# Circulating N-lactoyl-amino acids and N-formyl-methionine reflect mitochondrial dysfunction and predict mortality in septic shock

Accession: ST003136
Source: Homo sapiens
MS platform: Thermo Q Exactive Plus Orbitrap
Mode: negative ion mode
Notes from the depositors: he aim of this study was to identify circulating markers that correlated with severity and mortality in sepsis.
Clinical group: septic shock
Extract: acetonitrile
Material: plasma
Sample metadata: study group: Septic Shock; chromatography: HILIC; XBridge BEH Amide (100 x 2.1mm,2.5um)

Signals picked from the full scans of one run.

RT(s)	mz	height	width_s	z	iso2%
336	179.038	7.9e5	6	-	-
336	196.926	1.7e5	19	-	-
336	211.075	1.7e5	6	-	-
336	265.075	1.2e5	15	-	-
336	394.859	1.1e5	17	-	-
336	215.015	8.4e4	7	-	-
337	245.054	9.6e5	5	-	-
337	182.032	9.3e5	7	1	-
337	193.035	5.4e5	6	-	-
337	147.030	5.3e5	8	-	-
337	155.046	4.4e5	7	-	-
337	252.893	3.7e5	8	-	-
337	350.869	1.9e5	7	-	-
337	95.986	1.2e5	7	-	-
337	116.047	1.2e5	6	-	-
337	139.026	1.2e5	8	-	-
337	448.847	8.2e4	6	-	-
337	492.837	5.6e4	8	-	-
337	120.038	5.6e4	6	-	-
337	84.029	5.2e4	5	-	-
337	132.020	4.9e4	5	-	-
339	173.093	9.1e5	6	1	-
339	199.001	5.7e5	5	-	-
339	327.153	4.6e5	5	-	-
339	94.981	4.4e5	6	-	-
339	116.960	3.3e5	7	-	-
339	236.861	2.4e5	6	-	-
339	160.949	2.2e5	8	-	-
339	150.023	1.4e5	9	-	-
339	334.838	1.2e5	5	-	-
339	111.009	1.2e5	13	-	-
339	254.891	9.5e4	6	-	-
339	72.970	8.3e4	5	-	-
339	76.970	7.5e4	5	-	-
339	92.026	7.5e4	5	-	-
339	177.040	6.7e4	5	-	-
339	122.036	6.1e4	5	-	-
339	126.031	5.3e4	5	-	-
340	101.061	9.5e5	44	-	-
340	212.160	3.9e5	5	-	-
340	105.019	3.9e5	6	-	-
340	117.019	3.5e5	5	-	-
340	119.048	3.4e5	5	-	-
340	91.030	1.9e5	9	-	-
340	314.005	1.7e5	5	-	-
340	95.025	1.1e5	29	-	-
340	248.973	1.1e5	8	-	-
340	87.020	5.9e4	6	-	-
340	312.823	4.5e4	6	-	-
341	221.067	1.4e5	8	-	-
342	183.039	9.3e5	5	-	-
342	140.996	7.4e5	18	-	-
342	255.056	4.9e5	8	-	-
342	252.046	4.4e5	8	-	-
343	813.015	4.5e5	10	-	-
344	70.340	5.1e5	5	-	-
344	754.973	3.8e5	6	-	-
344	305.200	3.0e5	7	-	-
344	113.993	2.7e5	5	-	-
344	114.019	1.8e5	10	-	-
345	141.004	9.1e5	14	-	-
345	141.042	8.4e5	6	-	-
345	442.030	4.9e5	5	-	-
345	360.027	3.9e5	6	-	-
345	304.842	3.9e5	7	-	-
345	222.907	3.8e5	17	-	-
345	732.055	3.7e5	5	-	-
345	812.052	3.6e5	6	-	-
345	215.065	2.6e5	6	-	-
345	196.020	2.5e5	8	-	-
345	836.977	2.4e5	9	-	-
345	118.041	1.7e5	6	-	-
347	730.050	8.9e5	6	-	-
347	116.972	8.6e5	34	-	-
347	209.004	8.2e5	36	-	-
347	650.053	7.9e5	6	-	-
347	185.043	5.8e5	29	-	-
347	809.525	3.3e5	16	-	-
347	97.027	3.1e5	24	-	-
347	672.008	2.8e5	7	-	-
347	498.055	2.2e5	8	-	-
348	455.014	9.8e5	11	-	-
348	469.064	6.1e5	33	-	-
348	768.021	5.6e5	10	2	-
348	469.057	5.3e5	8	-	-
348	76.257	4.8e5	36	-	-
348	780.502	4.4e5	5	-	-
348	118.969	3.7e5	8	-	-
348	113.993	3.5e5	31	-	-
348	686.018	3.4e5	7	-	-
348	126.006	3.2e5	26	-	-
348	174.037	2.7e5	9	-	-
348	699.000	2.2e5	17	-	-
348	659.001	2.0e5	8	-	-
348	879.548	1.7e5	6	-	-
348	82.114	1.7e5	20	-	-
348	691.193	1.4e5	9	-	-
348	88.563	1.3e5	17	-	-
349	961.047	8.9e5	20	-	-
349	70.340	8.5e5	13	-	-
349	727.020	5.1e5	9	2	-
349	537.017	4.8e5	18	-	-
349	387.060	4.4e5	33	-	-
349	79.451	4.3e5	15	-	-
349	832.984	3.7e5	8	-	-
349	986.011	3.1e5	15	-	-
349	897.508	2.8e5	33	-	-
349	511.027	2.1e5	23	-	-
349	70.451	1.6e5	7	-	-
349	267.046	1.4e5	15	-	-
350	140.993	9.7e5	9	-	-
350	141.029	8.2e5	37	-	-
350	822.006	7.4e5	11	-	-
350	387.006	5.4e5	10	-	-
350	305.000	5.0e5	15	-	-
350	862.004	4.9e5	8	-	-
350	891.025	4.6e5	11	-	-
350	533.993	4.4e5	9	-	-
350	944.007	4.2e5	5	-	-
350	932.026	4.0e5	9	-	-
350	873.985	3.4e5	8	-	-
350	223.039	2.4e5	11	-	-
350	645.016	2.2e5	9	-	-
350	821.505	2.1e5	13	-	-
350	550.989	2.1e5	8	-	-
350	973.029	2.1e5	10	-	-
351	223.011	9.9e5	36	-	-
351	127.997	7.1e5	37	-	-
351	135.030	4.1e5	7	-	-
351	386.993	3.9e5	34	-	-
351	223.005	3.8e5	24	-	-
351	141.934	2.5e5	13	-	-
352	171.028	3.6e5	36	-	-
352	128.005	2.5e5	36	-	-
352	124.998	2.3e5	30	-	-
352	362.981	2.2e5	11	-	-
352	140.009	2.2e5	30	-	-
354	577.059	8.9e5	5	-	-
354	661.042	7.4e5	5	-	-
354	883.090	7.0e5	5	-	-
354	144.025	4.9e5	36	-	-
354	125.036	3.6e5	7	-	-
354	700.021	2.6e5	7	-	-
354	280.979	2.2e5	20	-	-
355	743.045	8.0e5	5	-	-
355	477.119	7.7e5	5	-	-
355	146.059	4.3e5	5	-	-
355	223.131	3.4e5	16	-	-
355	579.038	3.4e5	5	-	-
355	825.048	2.8e5	5	-	-
355	322.113	2.2e5	5	-	-
356	318.069	7.6e5	11	-	-
356	340.051	6.8e5	7	-	-
356	141.934	4.5e5	28	-	-
356	422.054	4.4e5	6	-	-
356	141.062	3.4e5	15	-	-
356	96.009	2.9e5	9	-	-
356	101.072	1.6e5	6	-	-
357	258.047	7.0e5	8	-	-
357	141.042	6.8e5	6	-	-
357	400.072	4.6e5	9	-	-
357	176.044	4.1e5	9	-	-
357	701.023	2.4e5	26	-	-
357	126.017	1.9e5	25	-	-
357	756.039	1.6e5	11	-	-
357	112.052	1.3e5	14	-	-
358	514.051	8.2e5	6	-	-
358	517.061	7.5e5	7	-	-
358	599.064	4.9e5	5	-	-
358	596.054	4.7e5	6	-	-
359	377.055	9.8e5	7	-	-
359	459.059	8.3e5	7	-	-
359	541.062	5.0e5	6	-	-
359	208.020	4.0e5	6	-	-
359	678.057	3.9e5	5	-	-
359	211.030	3.6e5	8	-	-
359	114.020	3.6e5	8	-	-
359	681.067	2.9e5	7	-	-
359	623.064	2.7e5	5	-	-
359	235.031	2.6e5	6	-	-
359	95.025	1.6e5	15	-	-
359	111.020	1.4e5	10	-	-
360	113.036	4.9e5	7	-	-
363	215.067	9.8e5	5	-	-
363	237.049	5.1e5	3	-	-
363	86.025	1.1e5	8	-	-
364	193.035	5.2e5	8	-	-
364	275.039	2.4e5	5	-	-
364	215.010	1.4e5	15	-	-
365	307.115	3.9e5	3	-	-
365	328.000	2.5e5	11	-	-
365	223.038	2.1e5	8	-	-
365	286.973	2.0e5	10	-	-
365	118.041	1.3e5	9	-	-
366	131.083	9.9e5	6	-	-
366	250.031	9.2e5	5	-	-
366	168.028	8.3e5	5	-	-
366	338.095	6.8e5	6	-	-
366	420.098	4.7e5	7	-	-
366	228.049	4.7e5	5	-	-
366	414.037	2.9e5	5	-	-
366	102.056	1.3e5	5	-	-
366	114.056	1.1e5	10	-	-
367	140.108	4.5e5	16	-	-
367	304.964	1.8e5	7	-	-
367	121.030	1.8e5	9	-	-
368	920.044	4.4e5	9	-	-
368	804.463	2.1e5	9	-	-
370	140.999	1.0e6	30	-	-
370	264.016	8.9e5	34	-	-
370	545.973	3.8e5	20	-	-
370	833.484	3.5e5	9	-	-
370	845.968	2.6e5	15	-	-
370	183.014	2.4e5	20	-	-
370	140.985	2.3e5	21	-	-
370	255.233	2.2e5	17	-	-
370	140.981	1.9e5	9	-	-
370	920.546	1.7e5	5	-	-
370	272.012	1.3e5	9	-	-
371	532.983	8.5e5	18	-	-
371	141.037	7.9e5	17	-	-
371	594.990	6.4e5	10	-	-
371	141.031	5.9e5	10	-	-
371	686.017	5.7e5	8	-	-
371	727.521	4.0e5	7	-	-
371	305.204	3.8e5	17	-	-
371	469.001	3.4e5	13	-	-
371	955.985	3.4e5	7	-	-
371	553.013	3.2e5	20	-	-
371	619.020	2.8e5	9	-	-
371	756.040	2.7e5	10	-	-
371	140.905	2.7e5	37	-	-
371	141.063	2.5e5	21	-	-
371	292.011	2.4e5	16	-	-
371	815.943	2.3e5	11	-	-
371	966.958	2.2e5	20	-	-
371	280.978	2.1e5	7	-	-
371	691.193	2.0e5	11	-	-
371	305.057	1.9e5	7	-	-
372	586.974	9.4e5	11	-	-
372	680.958	8.3e5	17	-	-
372	223.029	7.8e5	17	-	-
372	778.992	7.1e5	11	-	-
372	616.497	6.4e5	8	-	-
372	698.499	6.2e5	8	-	-
372	780.503	5.5e5	6	-	-
372	885.964	5.3e5	11	2	-
372	803.961	5.3e5	10	-	-
372	534.016	5.1e5	9	-	-
372	809.022	5.0e5	9	2	-
372	751.481	4.8e5	9	-	-
372	79.451	4.7e5	9	-	-
372	860.994	4.6e5	10	-	-
372	903.507	4.3e5	6	2	-
372	850.022	3.9e5	8	-	-
372	647.972	3.9e5	14	-	-
372	305.052	3.6e5	33	-	-
372	856.944	3.4e5	17	-	-
372	838.042	3.4e5	11	-	-
372	635.991	3.3e5	18	-	-
372	628.477	3.2e5	18	-	-
372	967.965	3.1e5	8	-	-
372	96.759	3.0e5	34	-	-
372	554.040	2.8e5	14	-	-
373	614.986	1.0e6	18	-	-
373	791.981	9.6e5	9	2	-
373	696.988	9.3e5	11	-	-
373	70.340	8.5e5	10	-	-
373	533.991	8.2e5	10	-	-
373	739.501	7.4e5	7	2	-
373	717.044	7.3e5	10	-	-
373	768.021	6.1e5	9	2	-
373	575.495	5.9e5	8	-	-
373	891.024	5.3e5	8	-	-
373	873.984	4.6e5	6	2	-
373	308.031	4.2e5	11	-	-
373	223.132	4.1e5	7	-	-
373	606.971	3.6e5	21	-	-
373	884.956	3.6e5	13	-	-
373	73.002	3.2e5	9	-	-
373	81.991	3.0e5	40	-	-
373	263.020	2.4e5	34	-	-
373	673.028	2.4e5	18	-	-
373	938.947	1.7e5	11	-	-
373	117.259	1.6e5	33	-	-
374	832.983	7.8e5	9	-	-
374	862.003	7.3e5	8	-	-
374	727.018	5.9e5	8	-	-
374	657.498	5.4e5	10	-	-
374	821.504	5.1e5	5	2	-
374	721.959	4.8e5	13	-	-
374	932.026	4.1e5	6	-	-
374	914.986	3.0e5	8	-	-
374	616.019	2.8e5	32	-	-
374	387.283	2.7e5	9	-	-
374	265.017	2.7e5	30	-	-
374	676.993	2.6e5	14	-	-
374	82.114	2.1e5	7	-	-
374	108.007	2.0e5	31	-	-
374	222.906	1.9e5	16	-	-
374	88.563	1.6e5	5	-	-
375	305.000	5.1e5	11	-	-
375	688.973	4.8e5	7	-	-
375	155.033	4.4e5	20	-	-
375	97.027	3.7e5	13	-	-
375	587.476	2.9e5	13	-	-
375	289.011	2.6e5	34	-	-
375	770.976	1.9e5	7	-	-
375	215.010	1.8e5	16	-	-
375	504.971	1.8e5	14	-	-
376	413.170	9.0e5	5	-	-
376	368.976	6.5e5	6	-	-
376	450.980	6.4e5	25	-	-
376	598.955	5.5e5	8	-	-
376	328.000	1.9e5	7	-	-
378	87.009	4.5e5	18	-	-
378	222.062	3.9e5	3	-	-
378	113.024	2.1e5	24	-	-
378	113.036	2.0e5	9	-	-
379	161.045	9.2e5	8	-	-
379	174.088	7.1e5	6	-	-
379	100.986	6.8e5	6	-	-
379	118.051	6.6e5	13	-	-
379	85.005	4.2e5	28	-	-
379	131.083	4.0e5	5	-	-
379	539.033	3.8e5	6	1	-
379	347.003	3.1e5	9	-	-
379	663.047	3.0e5	3	-	-
379	167.044	2.3e5	6	-	-
379	621.036	2.3e5	6	-	-
379	176.044	2.2e5	11	-	-
379	293.176	2.2e5	6	-	-
379	160.061	2.1e5	5	-	-
379	687.009	2.0e5	6	1	-
379	357.029	1.9e5	5	-	-
379	71.014	1.4e5	24	-	-
379	168.078	1.3e5	8	-	-
379	112.052	1.3e5	214	-	-
379	112.986	1.3e5	23	-	-
379	283.264	1.1e5	23	-	-
379	158.989	1.0e5	21	-	-
379	105.019	9.9e4	13	-	-
379	116.035	6.2e4	23	-	-
379	84.991	5.3e4	12	-	-
380	146.046	9.8e5	5	-	-
380	671.077	9.2e5	3	1	-
380	147.030	8.1e5	7	-	-
380	166.984	5.4e5	5	-	-
380	395.056	4.3e5	5	-	-
380	261.073	3.9e5	5	-	-
380	132.030	3.2e5	8	-	-
380	431.023	2.7e5	6	-	-
380	457.031	2.6e5	6	-	-
380	117.017	2.4e5	6	-	-
380	351.009	2.4e5	6	-	-
380	190.036	2.2e5	3	-	-
380	201.026	2.1e5	6	-	-
380	310.054	1.9e5	3	-	-
380	78.265	1.9e5	3	-	-
380	130.087	1.8e5	123	-	-
380	86.025	1.2e5	23	-	-
380	122.025	1.1e5	7	-	-
380	307.115	9.6e4	3	-	-
380	102.056	9.5e4	6	-	-
380	153.999	9.1e4	6	-	-
380	105.047	5.4e4	22	-	-
380	178.072	3.8e4	12	-	-
381	247.094	1.3e5	6	-	-
381	163.025	8.9e4	22	-	-
381	152.046	6.4e4	10	-	-
381	644.998	5.2e4	6	-	-
382	103.004	1.0e5	22	-	-
382	123.049	7.5e4	17	-	-
382	499.219	7.2e4	12	-	-
382	727.002	6.5e4	8	-	-
382	142.026	6.4e4	6	-	-
382	156.998	4.5e4	20	-	-
382	156.067	4.1e4	10	-	-
383	204.971	7.3e5	17	-	-
383	270.943	2.6e5	11	-	-
383	396.115	1.0e5	5	-	-
383	162.960	9.4e4	13	-	-
383	176.984	8.9e4	19	-	-
383	262.955	6.8e4	13	-	-
383	84.029	3.5e4	18	-	-
383	256.236	3.1e4	18	-	-
385	100.986	8.9e5	11	-	-
385	286.974	5.9e5	16	-	-
385	352.946	2.3e5	11	-	-
385	114.933	1.4e5	8	-	-
385	182.989	1.3e5	13	-	-
385	126.905	1.2e5	19	-	-
385	72.993	1.0e5	23	-	-
385	310.935	9.4e4	12	-	-
385	458.910	7.9e4	8	-	-
385	127.948	7.4e4	5	-	-
385	228.932	6.9e4	8	-	-
385	376.907	6.8e4	7	-	-
385	122.968	6.4e4	11	-	-
385	572.959	3.6e4	7	-	-
